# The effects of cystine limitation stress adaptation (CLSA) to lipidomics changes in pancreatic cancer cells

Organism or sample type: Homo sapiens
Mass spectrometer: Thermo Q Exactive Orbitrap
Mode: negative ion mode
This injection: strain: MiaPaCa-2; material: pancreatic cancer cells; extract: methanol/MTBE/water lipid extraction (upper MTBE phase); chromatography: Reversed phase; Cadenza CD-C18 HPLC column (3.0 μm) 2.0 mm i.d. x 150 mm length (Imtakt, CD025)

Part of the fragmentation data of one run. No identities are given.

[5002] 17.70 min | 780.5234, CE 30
59.0136 (9%) | 78.9594 (59%) | 121.8431 (5%)
133.0401 (6%) | 140.0127 (67%) | 183.8690 (6%)
196.0386 (24%) | 214.0489 (11%) | 253.2176 (87%)
271.2280 (21%) | 279.2330 (26%) | 281.2488 (7%)
285.2590 (10%) | 303.2336 (37%) | 329.2491 (100%)
424.9391 (7%) | 465.8630 (6%) | 586.3327 (7%)

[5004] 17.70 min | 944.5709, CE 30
77.9880 (2%) | 112.9867 (100%) | 281.2493 (3%)
293.0586 (2%) | 413.4085 (2%) | 862.2811 (2%)

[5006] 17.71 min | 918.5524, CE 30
87.0092 (3%) | 112.9867 (100%) | 152.0929 (2%)
161.2102 (2%) | 255.1893 (2%) | 255.2330 (3%)
324.2021 (2%) | 530.1722 (3%) | 692.3624 (2%)
726.7834 (2%) | 740.1725 (2%) | 746.2668 (2%)

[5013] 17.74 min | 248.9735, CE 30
112.9867 (1%) | 228.9891 (1%) | 248.9735 (100%)

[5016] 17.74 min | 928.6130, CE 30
78.9594 (4%) | 96.9706 (3%) | 168.0439 (4%)
199.0314 (3%) | 223.0023 (2%) | 224.0697 (5%)
229.9339 (2%) | 241.0125 (5%) | 279.2331 (3%)
280.2359 (3%) | 281.2494 (3%) | 282.2511 (3%)
285.2593 (3%) | 329.2489 (82%) | 330.2532 (4%)
331.2647 (100%) | 332.2678 (4%) | 436.8309 (3%)
548.7688 (3%) | 590.9196 (3%) | 809.0355 (3%)
860.5414 (4%)

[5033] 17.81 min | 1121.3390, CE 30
101.9056 (84%) | 107.9193 (96%) | 109.0086 (82%)
109.9916 (82%) | 250.2585 (83%) | 424.9717 (90%)
712.5192 (89%) | 738.9111 (90%) | 837.1400 (93%)
905.5985 (100%)

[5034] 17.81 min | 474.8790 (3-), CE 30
101.1401 (76%) | 111.6547 (88%) | 174.8885 (76%)
196.1183 (77%) | 206.8211 (88%) | 277.1142 (84%)
366.2970 (88%) | 369.0611 (88%) | 389.7634 (86%)
464.5202 (100%) | 487.2327 (83%) | 741.7684 (90%)
853.6817 (82%) | 1376.9319 (89%) | 1396.4104 (99%)
1398.8656 (99%)

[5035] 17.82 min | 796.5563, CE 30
57.9158 (8%) | 57.9865 (6%) | 58.8978 (7%)
68.9343 (7%) | 83.9005 (6%) | 188.0300 (7%)
258.1030 (7%) | 296.0444 (6%) | 303.2335 (100%)
304.2370 (11%) | 327.2317 (8%) | 383.1469 (7%)
384.3901 (8%) | 410.7555 (7%) | 442.9384 (9%)
592.0603 (8%) | 687.7247 (9%) | 749.9775 (9%)

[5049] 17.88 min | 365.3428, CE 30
97.2625 (3%) | 365.3430 (100%)

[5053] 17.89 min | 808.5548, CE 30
78.9593 (22%) | 82.0143 (4%) | 152.0368 (3%)
152.9966 (40%) | 203.1807 (7%) | 241.0120 (5%)
253.2175 (4%) | 255.2329 (21%) | 256.2363 (5%)
257.2284 (30%) | 273.0900 (4%) | 274.2504 (4%)
281.2485 (35%) | 301.2177 (100%) | 302.2200 (4%)
303.2328 (6%) | 433.1198 (4%) | 446.3065 (7%)
464.3150 (24%)

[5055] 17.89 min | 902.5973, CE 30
77.9694 (7%) | 78.9593 (25%) | 96.9704 (10%)
154.8922 (8%) | 166.9049 (6%) | 215.8901 (6%)
229.7354 (7%) | 241.0117 (7%) | 280.2360 (9%)
303.2334 (15%) | 305.2487 (40%) | 307.2641 (100%)
322.1090 (8%) | 327.2337 (28%) | 329.2486 (11%)
331.2655 (10%) | 424.9774 (7%) | 535.3363 (8%)
649.9697 (7%) | 680.5725 (7%) | 834.5291 (9%)
837.6343 (8%)

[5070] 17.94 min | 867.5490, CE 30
61.9883 (100%) | 103.1103 (4%) | 141.0831 (5%)
241.0124 (25%) | 264.7911 (5%) | 278.8146 (5%)
283.2437 (8%) | 311.9514 (5%) | 327.2335 (9%)
377.2473 (37%) | 388.1147 (5%) | 409.3176 (6%)
433.9290 (5%)

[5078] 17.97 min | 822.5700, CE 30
78.9594 (18%) | 152.9968 (22%) | 189.1392 (9%)
227.7816 (12%) | 255.2332 (90%) | 256.2367 (13%)
269.2489 (19%) | 270.2515 (18%) | 283.2432 (54%)
327.2339 (100%) | 372.6740 (12%) | 452.3144 (75%)
505.3203 (10%) | 622.9194 (10%) | 744.3451 (11%)

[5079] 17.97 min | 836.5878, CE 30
81.9037 (9%) | 96.0912 (8%) | 152.9967 (33%)
203.0627 (9%) | 242.1629 (8%) | 303.2333 (100%)
329.2489 (78%) | 330.2528 (9%) | 351.2299 (7%)
426.3441 (10%) | 440.9645 (9%) | 455.5549 (8%)
490.3316 (10%)

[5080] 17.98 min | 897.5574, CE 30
78.9594 (15%) | 95.0644 (9%) | 100.0402 (9%)
152.9969 (46%) | 223.0019 (20%) | 241.0123 (100%)
295.2646 (96%) | 297.0384 (13%) | 303.2325 (77%)
431.2572 (23%) | 581.8394 (11%) | 593.3101 (44%)
664.8091 (11%) | 742.1246 (11%) | 763.5369 (11%)
868.4323 (11%) | 897.5553 (24%)

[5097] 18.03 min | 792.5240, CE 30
55.0134 (1%) | 59.0304 (1%) | 78.9594 (28%)
91.9064 (1%) | 96.9705 (1%) | 115.0382 (1%)
157.0874 (1%) | 216.9847 (1%) | 281.2493 (7%)
303.2338 (5%) | 321.8034 (1%) | 322.8855 (1%)
377.2466 (100%) | 377.2711 (2%) | 378.2498 (6%)
395.2572 (15%) | 411.0872 (1%) | 513.8864 (1%)
634.7312 (1%)

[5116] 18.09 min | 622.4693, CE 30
63.0819 (3%) | 68.9958 (39%) | 83.1119 (4%)
112.9867 (100%) | 126.9953 (4%) | 140.8873 (4%)
141.9931 (3%) | 161.1110 (3%) | 164.7998 (3%)
275.8622 (4%) | 392.2386 (3%) | 525.7714 (4%)
563.7796 (4%)

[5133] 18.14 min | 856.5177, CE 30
67.0107 (2%) | 78.9595 (4%) | 79.0325 (2%)
112.9865 (3%) | 140.0128 (12%) | 154.1781 (2%)
196.0385 (9%) | 227.0944 (2%) | 229.1969 (4%)
268.9379 (2%) | 281.2488 (100%) | 282.2528 (3%)
283.2431 (30%) | 303.2333 (3%) | 312.8740 (3%)
327.2336 (52%) | 328.7284 (2%) | 361.6732 (2%)
437.7980 (3%) | 458.1767 (2%) | 550.0782 (3%)
741.1552 (2%)

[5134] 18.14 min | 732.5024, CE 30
59.9943 (10%) | 72.9975 (9%) | 78.9594 (17%)
119.8459 (11%) | 146.1714 (9%) | 152.9967 (44%)
178.8467 (8%) | 196.0392 (14%) | 227.8768 (12%)
233.2857 (9%) | 253.2177 (11%) | 255.2337 (64%)
283.2430 (84%) | 327.2332 (100%) | 404.2584 (18%)
422.2683 (44%) | 426.4985 (10%) | 516.8777 (9%)
688.1382 (11%)

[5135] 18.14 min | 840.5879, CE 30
113.1456 (3%) | 140.0126 (4%) | 168.0440 (6%)
219.9660 (4%) | 227.8823 (4%) | 253.2178 (7%)
267.2330 (100%) | 268.2364 (4%) | 279.2329 (52%)
281.2490 (5%) | 291.2330 (6%) | 293.2494 (26%)
305.2487 (63%) | 319.2643 (4%) | 329.2492 (34%)
331.2648 (26%) | 426.8975 (3%) | 444.6968 (4%)
530.1636 (3%) | 634.0515 (3%) | 717.3508 (3%)
718.4371 (3%)

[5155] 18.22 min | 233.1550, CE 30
83.0506 (1%) | 233.1550 (100%)

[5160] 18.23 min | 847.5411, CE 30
67.0845 (7%) | 77.0045 (8%) | 78.9594 (11%)
114.9805 (6%) | 152.9967 (42%) | 212.2159 (6%)
223.0017 (24%) | 241.0124 (100%) | 253.2177 (43%)
259.0222 (7%) | 267.2330 (86%) | 281.2492 (69%)
295.2644 (42%) | 297.0389 (24%) | 372.7122 (6%)
417.2415 (28%) | 420.1120 (7%) | 431.6842 (8%)
501.4021 (8%) | 579.2923 (11%) | 713.4646 (8%)
847.5372 (15%)

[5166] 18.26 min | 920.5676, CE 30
84.9179 (1%) | 88.8863 (1%) | 112.9867 (100%)
170.9465 (1%) | 227.7947 (2%) | 321.6620 (2%)
330.9191 (1%) | 368.3308 (2%) | 397.3871 (2%)
469.3618 (2%) | 515.3527 (1%) | 568.9977 (2%)
642.8618 (2%) | 646.2993 (2%)

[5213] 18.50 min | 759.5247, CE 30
64.0610 (2%) | 74.0222 (2%) | 78.9594 (2%)
107.8456 (2%) | 112.9135 (2%) | 152.9970 (13%)
153.1691 (2%) | 171.0073 (3%) | 253.2175 (12%)
267.2330 (56%) | 281.2487 (100%) | 295.2643 (16%)
533.5199 (2%) | 692.0526 (2%)

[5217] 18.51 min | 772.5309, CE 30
78.9594 (31%) | 96.9706 (7%) | 132.1494 (4%)
134.8661 (4%) | 147.0146 (4%) | 152.9967 (72%)
234.2517 (5%) | 255.2331 (18%) | 267.2328 (56%)
281.2487 (100%) | 295.2647 (8%) | 301.2171 (7%)
303.2340 (31%) | 305.2489 (38%) | 306.2530 (31%)
329.2494 (35%) | 403.2260 (5%) | 417.2415 (7%)
468.2891 (5%) | 604.0652 (5%) | 606.3611 (4%)
749.4667 (4%)

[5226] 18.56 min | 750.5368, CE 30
78.9594 (32%) | 80.9636 (3%) | 122.9864 (2%)
168.0440 (74%) | 169.0473 (15%) | 170.0482 (11%)
224.0702 (2%) | 227.2022 (77%) | 255.2332 (100%)
256.2370 (3%) | 269.2484 (2%) | 301.2180 (2%)
452.2786 (2%) | 480.3112 (2%) | 688.5524 (7%)
689.5552 (27%) | 690.5580 (49%)

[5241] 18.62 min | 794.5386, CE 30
61.9882 (4%) | 78.9593 (27%) | 122.1382 (1%)
209.8952 (1%) | 248.1112 (1%) | 276.9974 (1%)
281.2485 (2%) | 288.8766 (1%) | 374.8097 (1%)
377.2207 (1%) | 377.2466 (100%) | 377.2713 (2%)
378.2506 (1%) | 395.2576 (14%) | 433.7483 (1%)
578.0724 (1%) | 648.6777 (1%) | 707.4951 (1%)
739.7346 (1%)

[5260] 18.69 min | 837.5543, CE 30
60.9455 (5%) | 78.9594 (50%) | 96.9705 (7%)
152.9968 (100%) | 236.7603 (5%) | 242.8233 (6%)
249.0444 (5%) | 281.2485 (92%) | 282.2520 (72%)
283.2434 (9%) | 284.2469 (9%) | 327.2322 (12%)
328.2366 (9%) | 331.2650 (42%) | 332.2674 (31%)
376.1079 (7%) | 402.9709 (6%) | 417.2403 (11%)
436.2547 (5%) | 467.3348 (6%) | 484.4889 (6%)
620.5469 (7%)

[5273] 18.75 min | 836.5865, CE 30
59.0137 (5%) | 78.9594 (19%) | 96.9706 (3%)
152.9967 (42%) | 229.1965 (14%) | 249.1861 (3%)
281.2488 (37%) | 282.2516 (2%) | 283.2431 (65%)
283.2641 (16%) | 284.2467 (3%) | 284.2678 (15%)
285.2710 (6%) | 327.2333 (100%) | 328.2368 (9%)
331.2647 (16%) | 377.2463 (5%) | 417.2409 (4%)
435.2523 (4%) | 448.3203 (17%) | 466.3307 (45%)
466.3642 (2%)

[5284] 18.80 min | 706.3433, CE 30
65.9334 (11%) | 78.9594 (56%) | 121.1412 (11%)
150.0668 (12%) | 241.9925 (11%) | 348.0508 (15%)
377.2460 (100%) | 378.2491 (20%) | 397.6931 (15%)
410.2252 (14%) | 559.1778 (17%) | 568.0602 (14%)
631.0218 (13%) | 652.3559 (14%) | 697.8215 (14%)

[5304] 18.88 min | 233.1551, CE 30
83.0507 (1%) | 233.1551 (100%)

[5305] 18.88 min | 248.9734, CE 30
228.9897 (1%) | 248.9735 (100%)

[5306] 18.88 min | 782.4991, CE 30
65.9037 (3%) | 140.0129 (6%) | 148.9910 (4%)
196.0391 (4%) | 209.0424 (3%) | 243.2761 (3%)
253.2175 (87%) | 281.2488 (100%) | 331.2645 (15%)
344.2425 (4%) | 439.7226 (3%) | 476.3582 (3%)
491.1216 (3%) | 491.1611 (4%)

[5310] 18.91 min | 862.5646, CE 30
78.9594 (19%) | 96.9705 (5%) | 152.9968 (35%)
223.0019 (15%) | 241.0122 (51%) | 242.0153 (5%)
259.0222 (3%) | 281.2487 (100%) | 282.2521 (52%)
297.0381 (2%) | 307.2650 (2%) | 327.2332 (7%)
329.2487 (28%) | 357.2811 (14%) | 417.2414 (11%)
418.2453 (9%) | 490.3307 (2%) | 493.2725 (2%)
579.2949 (7%) | 580.2975 (10%) | 597.3071 (2%)
862.5614 (15%)

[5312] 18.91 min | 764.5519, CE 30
59.0136 (2%) | 78.9594 (4%) | 122.0024 (1%)
140.0128 (9%) | 168.0439 (4%) | 196.0387 (6%)
205.1966 (2%) | 224.0699 (3%) | 227.2022 (14%)
231.2121 (1%) | 241.2177 (82%) | 242.2211 (2%)
255.2332 (100%) | 256.2367 (2%) | 259.2433 (7%)
269.2487 (13%) | 281.2488 (44%) | 285.2596 (3%)
303.2333 (56%) | 329.2490 (26%) | 330.2528 (2%)
480.3104 (2%)

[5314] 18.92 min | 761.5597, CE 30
61.9883 (100%) | 251.2017 (6%) | 252.2054 (6%)
329.2486 (1%)

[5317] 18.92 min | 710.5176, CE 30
59.0137 (3%) | 59.9579 (1%) | 117.1225 (2%)
202.9278 (2%) | 205.1965 (2%) | 225.0246 (2%)
259.2431 (10%) | 303.2332 (100%) | 328.3235 (2%)
388.7475 (2%) | 406.2747 (3%) | 421.8277 (2%)
424.2829 (16%) | 660.0045 (2%) | 694.3176 (2%)

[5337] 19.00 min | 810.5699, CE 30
59.0136 (1%) | 78.9594 (2%) | 152.9967 (1%)
168.0437 (2%) | 205.1967 (2%) | 224.0700 (2%)
239.2383 (1%) | 259.2432 (8%) | 283.2642 (1%)
303.2332 (100%) | 304.2370 (3%) | 446.3051 (5%)
464.3152 (14%)

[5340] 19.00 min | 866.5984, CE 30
151.1119 (1%) | 168.0442 (8%) | 205.1964 (2%)
224.0698 (2%) | 255.2332 (1%) | 259.2433 (10%)
295.2646 (58%) | 296.2679 (1%) | 303.2332 (100%)
304.2366 (5%) | 314.3806 (1%) | 391.1270 (1%)
520.3386 (5%) | 665.4086 (1%)

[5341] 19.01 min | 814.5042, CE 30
112.9867 (27%) | 116.9257 (6%) | 138.1829 (6%)
140.0127 (8%) | 227.8011 (7%) | 229.1967 (12%)
283.2433 (70%) | 303.2323 (13%) | 304.2365 (28%)
305.2400 (7%) | 327.2335 (100%) | 405.9634 (7%)
418.2745 (13%) | 436.2828 (49%) | 455.2979 (6%)
634.9866 (6%)

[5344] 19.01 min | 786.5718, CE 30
56.0691 (3%) | 78.9593 (10%) | 87.0094 (6%)
102.8844 (4%) | 152.9968 (8%) | 170.0968 (4%)
253.2174 (63%) | 277.2175 (100%) | 281.2488 (59%)

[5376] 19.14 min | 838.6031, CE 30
78.9593 (2%) | 152.9967 (2%) | 205.1967 (3%)
241.0124 (3%) | 242.0152 (1%) | 243.0168 (2%)
255.2335 (3%) | 256.2364 (3%) | 257.2398 (1%)
259.2431 (8%) | 281.2488 (3%) | 282.2522 (3%)
283.2543 (2%) | 303.2332 (100%) | 304.2368 (6%)
403.2628 (2%) | 474.3353 (4%) | 492.3462 (15%)
493.3496 (1%)

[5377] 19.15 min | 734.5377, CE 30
227.2022 (100%) | 255.2330 (12%) | 446.3041 (3%)
464.3146 (5%)

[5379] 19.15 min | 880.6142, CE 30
78.9594 (3%) | 145.0294 (4%) | 154.0953 (4%)
168.0439 (7%) | 224.0693 (7%) | 227.8671 (4%)
227.8799 (4%) | 244.1552 (4%) | 253.2176 (83%)
279.2331 (41%) | 281.2487 (60%) | 305.2489 (100%)
307.2646 (57%) | 331.2651 (34%) | 333.2804 (17%)
337.0687 (4%) | 359.2967 (37%) | 435.0213 (4%)
469.1582 (4%) | 597.5828 (4%) | 680.5704 (5%)
760.9835 (4%)

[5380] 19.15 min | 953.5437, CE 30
78.9594 (15%) | 152.9967 (38%) | 223.0018 (28%)
227.8886 (4%) | 241.0122 (100%) | 259.0226 (11%)
259.2431 (6%) | 283.2644 (91%) | 284.2687 (4%)
297.0388 (21%) | 303.2332 (99%) | 304.2370 (3%)
315.0488 (6%) | 419.2571 (42%) | 439.2271 (5%)
581.3118 (31%) | 582.3141 (3%) | 599.3211 (12%)
601.2795 (5%) | 755.0485 (3%) | 885.5555 (74%)
886.5560 (14%)

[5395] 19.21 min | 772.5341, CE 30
55.0809 (2%) | 60.9620 (2%) | 78.9592 (3%)
146.1892 (3%) | 152.9969 (6%) | 214.9626 (3%)
281.2486 (100%) | 282.2521 (2%) | 283.2429 (5%)
327.2328 (10%) | 350.9828 (3%) | 462.3015 (4%)
733.4761 (3%)

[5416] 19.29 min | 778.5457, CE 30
78.9594 (4%) | 116.8472 (5%) | 140.0125 (6%)
181.1225 (4%) | 196.0396 (5%) | 201.0336 (5%)
204.2287 (4%) | 253.2175 (23%) | 254.2208 (11%)
255.2329 (19%) | 259.2429 (6%) | 269.2486 (44%)
285.2594 (6%) | 295.2653 (6%) | 303.2332 (100%)
329.2488 (76%) | 461.8226 (5%) | 492.3442 (9%)
528.0764 (5%)

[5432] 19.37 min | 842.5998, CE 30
75.0090 (1%) | 78.9595 (4%) | 168.0441 (6%)
224.0701 (4%) | 253.2176 (5%) | 259.2439 (2%)
267.2332 (30%) | 279.2331 (100%) | 280.2360 (5%)
281.2487 (39%) | 282.2526 (1%) | 293.2489 (36%)
294.2526 (2%) | 295.2646 (46%) | 296.2678 (3%)
303.2333 (9%) | 307.2646 (17%) | 329.2484 (2%)
331.2558 (1%) | 359.2961 (4%)

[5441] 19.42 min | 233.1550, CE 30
83.0507 (2%) | 233.1550 (100%)

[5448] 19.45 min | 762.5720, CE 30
78.9594 (3%) | 152.9967 (2%) | 168.0440 (2%)
253.2175 (100%) | 254.2209 (3%) | 255.2333 (4%)
256.2365 (1%) | 281.2488 (2%) | 284.2675 (1%)
448.3201 (3%) | 466.3307 (7%) | 702.5599 (2%)

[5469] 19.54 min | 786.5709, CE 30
78.9594 (19%) | 96.9706 (1%) | 152.9968 (33%)
253.2176 (1%) | 255.2334 (11%) | 279.2331 (100%)
280.2369 (4%) | 281.2489 (59%) | 282.2520 (2%)
283.2650 (2%) | 303.2337 (2%) | 307.2649 (6%)
309.2799 (4%) | 417.2415 (9%) | 435.2523 (4%)
464.3150 (7%) | 465.3178 (1%)

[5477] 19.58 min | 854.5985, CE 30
78.9594 (2%) | 168.0440 (6%) | 224.0698 (4%)
255.2332 (50%) | 256.2361 (2%) | 281.2489 (9%)
287.2750 (3%) | 305.2489 (15%) | 331.2646 (100%)
332.2682 (5%) | 480.3100 (4%)

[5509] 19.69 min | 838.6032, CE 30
78.9594 (4%) | 152.9972 (8%) | 164.1057 (2%)
264.9598 (3%) | 273.1016 (2%) | 281.2487 (4%)
303.2334 (27%) | 305.2490 (100%) | 306.2509 (4%)
311.7583 (2%) | 329.2484 (23%) | 333.2809 (3%)
410.4755 (3%) | 466.3286 (3%) | 490.3303 (3%)
492.3447 (5%) | 650.8567 (3%) | 657.1504 (3%)
787.7604 (3%)

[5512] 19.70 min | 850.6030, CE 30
78.9594 (10%) | 87.0607 (7%) | 96.9709 (8%)
152.9969 (16%) | 241.0126 (19%) | 255.2329 (10%)
270.2520 (9%) | 281.2488 (15%) | 283.2431 (74%)
297.0393 (10%) | 303.2335 (39%) | 308.0682 (9%)
327.2331 (100%) | 462.3352 (10%) | 480.3466 (48%)
505.2933 (8%) | 534.3808 (9%)

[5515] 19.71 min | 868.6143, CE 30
66.9973 (3%) | 95.9600 (4%) | 128.9386 (4%)
168.0437 (5%) | 205.8785 (4%) | 219.8657 (4%)
267.2326 (7%) | 269.2489 (7%) | 279.2334 (6%)
281.2489 (49%) | 295.2644 (49%) | 303.2335 (14%)
305.2489 (100%) | 319.2647 (26%) | 333.2788 (4%)
346.8605 (4%) | 372.2033 (4%) | 385.3130 (4%)
512.1450 (3%) | 551.7569 (4%) | 608.3693 (4%)
631.5404 (5%)

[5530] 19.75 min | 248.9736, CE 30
103.9212 (1%) | 228.9897 (1%) | 248.9735 (100%)

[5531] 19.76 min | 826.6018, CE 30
59.9939 (3%) | 63.9455 (3%) | 74.0296 (3%)
152.9965 (3%) | 157.9479 (3%) | 213.1796 (3%)
217.1008 (3%) | 259.2428 (5%) | 269.2489 (3%)
291.2334 (5%) | 303.2332 (100%) | 317.2495 (4%)
331.2654 (7%) | 475.5807 (3%) | 480.3463 (20%)
640.1858 (4%)

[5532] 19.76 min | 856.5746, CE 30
89.0678 (2%) | 112.9867 (100%) | 163.8797 (2%)
200.1609 (2%) | 217.8851 (2%) | 253.7130 (2%)
283.2653 (2%) | 292.9472 (2%) | 304.2361 (4%)
326.3164 (2%) | 331.2638 (2%) | 344.1110 (2%)
405.6578 (2%) | 433.0321 (2%) | 439.1555 (2%)
494.6977 (2%) | 494.9544 (2%) | 514.3229 (2%)
558.8480 (2%) | 617.5490 (2%) | 670.1327 (2%)
731.7494 (2%)

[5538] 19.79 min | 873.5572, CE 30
69.0206 (5%) | 78.9593 (18%) | 112.9867 (9%)
129.9570 (5%) | 150.1114 (5%) | 152.9968 (30%)
223.0018 (11%) | 241.0120 (69%) | 241.2966 (5%)
269.2481 (6%) | 283.2643 (75%) | 291.2334 (100%)
297.0378 (6%) | 305.2488 (26%) | 419.2586 (8%)
433.8309 (5%) | 495.7579 (5%) | 581.3110 (7%)
613.2808 (5%) | 696.8834 (5%) | 844.5351 (6%)
873.5585 (6%)

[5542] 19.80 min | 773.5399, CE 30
66.0565 (2%) | 78.9594 (2%) | 137.8284 (2%)
144.0562 (2%) | 152.9967 (9%) | 228.1021 (3%)
272.2815 (2%) | 279.2331 (100%) | 281.2488 (4%)
282.2537 (2%) | 283.2645 (34%) | 329.2491 (2%)
377.0148 (2%) | 418.4482 (2%) | 479.8547 (2%)
561.0106 (2%) | 707.7346 (2%)

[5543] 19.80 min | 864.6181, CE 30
78.9594 (4%) | 112.9043 (3%) | 152.9969 (4%)
187.9081 (3%) | 194.1682 (3%) | 283.2650 (4%)
285.2595 (8%) | 303.2339 (4%) | 311.2745 (19%)
315.1373 (3%) | 329.2486 (42%) | 355.2648 (100%)
356.2680 (5%) | 393.3242 (3%) | 448.3195 (4%)
466.3301 (22%) | 490.2212 (4%) | 503.4651 (4%)
506.2688 (4%) | 509.4237 (4%) | 748.4893 (3%)
815.7824 (3%)

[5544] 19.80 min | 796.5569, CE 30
78.9594 (35%) | 84.0009 (3%) | 131.9984 (2%)
267.2332 (7%) | 281.0529 (3%) | 281.2490 (13%)
331.2634 (4%) | 377.2467 (100%) | 395.2575 (29%)
499.3717 (3%) | 542.6523 (3%)

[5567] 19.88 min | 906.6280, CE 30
73.8993 (1%) | 85.9762 (1%) | 168.0442 (4%)
179.1723 (2%) | 224.0693 (4%) | 226.1773 (2%)
255.2324 (6%) | 264.7548 (2%) | 285.2588 (10%)
291.7241 (2%) | 309.2802 (67%) | 310.2832 (2%)
329.2490 (100%) | 330.2522 (3%) | 334.9696 (2%)
430.4531 (2%) | 502.2104 (2%) | 534.3563 (3%)
664.3185 (2%) | 817.0427 (2%)
